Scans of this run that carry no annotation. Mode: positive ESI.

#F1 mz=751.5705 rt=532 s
n,Ion m/z,int
1,751.570,100
2,227.201,2
3,749.622,1
4,309.282,1
5,748.617,1
6,228.203,1
7,283.259,1
8,748.535,1
9,747.601,1
10,311.293,1
11,749.517,1

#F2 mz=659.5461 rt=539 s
n,Ion m/z,int
1,227.200,100
2,283.263,99
3,255.232,61
4,284.266,17
5,228.204,12
6,256.235,10
7,311.294,5

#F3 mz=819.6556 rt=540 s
n,Ion m/z,int
1,283.263,100
2,255.231,98
3,227.200,59
4,311.294,54
5,284.267,19
6,256.234,16
7,312.298,11
8,228.204,8

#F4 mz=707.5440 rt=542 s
n,Ion m/z,int
1,707.543,100
2,704.549,3
3,704.503,2
4,322.164,2
5,283.260,1
6,703.497,1
7,304.148,1
8,705.546,1
9,227.198,1
10,286.144,1
11,705.510,1
12,313.271,1
13,650.272,1
14,357.281,1
15,705.600,1
16,121.100,1
17,243.144,1
18,149.077,1
19,463.288,1
20,215.178,1
21,462.272,1
22,119.045,1
23,163.094,1
24,185.099,1
25,283.209,1
26,285.249,1
27,410.313,1
28,323.379,1
29,209.135,1
30,322.294,1
31,109.100,1
32,239.163,1
33,114.134,1
34,175.018,1
35,314.253,1
36,438.286,1

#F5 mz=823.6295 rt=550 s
n,Ion m/z,int
1,823.628,100
2,820.687,21
3,821.693,12
4,255.231,4
5,311.294,4
6,227.200,3
7,256.236,2
8,310.284,2
9,309.278,2
10,819.671,1

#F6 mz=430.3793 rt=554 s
n,Ion m/z,int
1,430.380,100
2,165.091,81
3,137.095,9
4,164.083,9
5,205.123,9
6,149.096,8
7,166.094,8
8,121.064,7
9,163.111,7
10,177.090,6
11,136.087,5
12,135.080,4
13,175.077,3
14,191.103,3

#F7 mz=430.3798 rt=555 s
n,Ion m/z,int
1,165.091,100
2,430.378,95
3,164.082,16
4,166.094,15
5,137.094,15
6,205.123,12
7,163.110,10
8,191.107,8
9,149.097,7
10,135.083,7
11,177.092,6
12,179.107,5
13,136.084,5
14,122.072,5
15,428.398,4

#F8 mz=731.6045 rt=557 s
n,Ion m/z,int
1,283.263,100
2,255.231,93
3,227.200,64
4,311.294,62
5,284.267,19
6,312.297,15
7,228.202,12
8,256.234,7

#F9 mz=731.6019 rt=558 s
n,Ion m/z,int
1,227.199,100
2,311.293,97
3,255.231,94
4,283.262,86
5,256.235,27
6,312.296,14
7,228.205,12
8,284.265,12

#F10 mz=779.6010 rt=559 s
n,Ion m/z,int
1,779.601,100
2,776.661,25
3,777.666,13
4,255.231,3
5,311.291,2
6,283.265,2
7,310.281,2
8,227.198,2
9,309.278,2
10,256.237,2

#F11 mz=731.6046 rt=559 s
n,Ion m/z,int
1,311.295,100
2,227.201,95
3,283.264,60
4,255.233,58
5,312.297,20
6,228.204,17
7,256.235,12
8,284.266,11

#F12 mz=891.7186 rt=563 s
n,Ion m/z,int
1,283.263,100
2,284.268,15
3,311.293,14
4,255.232,12

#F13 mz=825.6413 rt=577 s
n,Ion m/z,int
1,825.643,100
2,283.264,4
3,284.266,1
4,821.684,1
5,569.406,1
6,822.717,1
7,255.234,1
8,256.231,1
9,309.277,1
10,673.089,1
11,607.622,1

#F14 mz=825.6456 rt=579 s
n,Ion m/z,int
1,825.643,100
2,283.265,2
3,284.269,2
4,821.694,1
5,822.695,1
6,569.394,1

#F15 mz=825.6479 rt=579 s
n,Ion m/z,int
1,825.646,100
2,283.265,3
3,284.267,2
4,821.699,1
5,569.404,1
6,255.233,1

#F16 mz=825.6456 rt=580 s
n,Ion m/z,int
1,825.646,100
2,283.264,2
3,821.693,2
4,284.266,1
5,822.688,1
6,569.401,1

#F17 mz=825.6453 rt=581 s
n,Ion m/z,int
1,825.642,100
2,283.262,2
3,284.264,2
4,821.701,2
5,822.696,1
6,309.274,1
7,255.237,1
8,258.168,1
9,256.236,1
10,165.168,1
11,330.371,1

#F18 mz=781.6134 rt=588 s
n,Ion m/z,int
1,781.613,100
2,264.281,1
3,778.501,1
4,283.261,1
5,525.381,1
6,534.473,1
7,309.275,1
8,719.416,1
9,762.516,1
10,779.135,1
11,252.265,1
12,312.297,1
13,602.592,1
14,527.378,1
15,539.537,1
16,282.940,1
17,769.897,1
18,745.053,1
19,777.505,1

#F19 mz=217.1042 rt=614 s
n,Ion m/z,int
1,217.102,100
2,139.098,14
3,108.056,13
4,194.953,11
5,210.921,10

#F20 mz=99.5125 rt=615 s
n,Ion m/z,int
1,97.009,100
2,88.004,40
3,96.010,13
4,98.008,9

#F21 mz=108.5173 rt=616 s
n,Ion m/z,int
1,106.015,100
2,107.016,69
3,97.011,49
4,88.008,40
5,98.007,33
6,89.994,26
7,79.942,21
8,98.939,18
9,90.944,13

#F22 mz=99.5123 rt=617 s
n,Ion m/z,int
1,97.010,100
2,98.007,21
3,88.004,16
4,96.008,7
5,74.939,5

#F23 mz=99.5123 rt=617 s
n,Ion m/z,int
1,97.010,100
2,88.005,57
3,87.004,52
4,96.010,43
5,89.963,12
6,98.005,7
7,97.061,7
8,74.937,6
9,79.998,5
10,92.950,5

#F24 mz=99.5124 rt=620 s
n,Ion m/z,int
1,96.009,100
2,87.004,64
3,97.009,44
4,88.004,11
5,98.009,10
6,88.022,7
7,77.999,7
8,79.018,6
9,78.999,5
10,89.004,4

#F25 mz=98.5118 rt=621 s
n,Ion m/z,int
1,96.010,100
2,87.005,55
3,97.010,30
4,95.012,27
5,88.006,15
6,96.942,8
7,86.008,7
8,77.998,7
9,88.968,5

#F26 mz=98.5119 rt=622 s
n,Ion m/z,int
1,96.009,100
2,87.004,49
3,88.004,19
4,77.999,12
5,94.012,7
6,90.948,5
7,88.020,5

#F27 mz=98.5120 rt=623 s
n,Ion m/z,int
1,96.010,100
2,87.004,87
3,95.997,36
4,77.966,17
5,97.008,16
6,91.093,6

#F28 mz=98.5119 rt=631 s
n,Ion m/z,int
1,96.009,100
2,87.004,46
3,95.012,12
4,88.004,9
5,88.951,6
6,90.945,6

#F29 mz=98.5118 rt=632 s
n,Ion m/z,int
1,96.009,100
2,87.004,70
3,95.011,11

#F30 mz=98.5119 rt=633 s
n,Ion m/z,int
1,87.005,100
2,96.009,95
3,95.011,58
4,86.005,16
5,77.999,13
6,86.896,11
7,90.939,8

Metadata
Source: Homo sapiens
MS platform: maXis
Run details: method: maXis QTOF LC-MS; treatment: diet with fewer than 10 types of plants
Study: American Gut Project - Subset of High vs Low Plant Eaters - MZmine Processing for FBMN
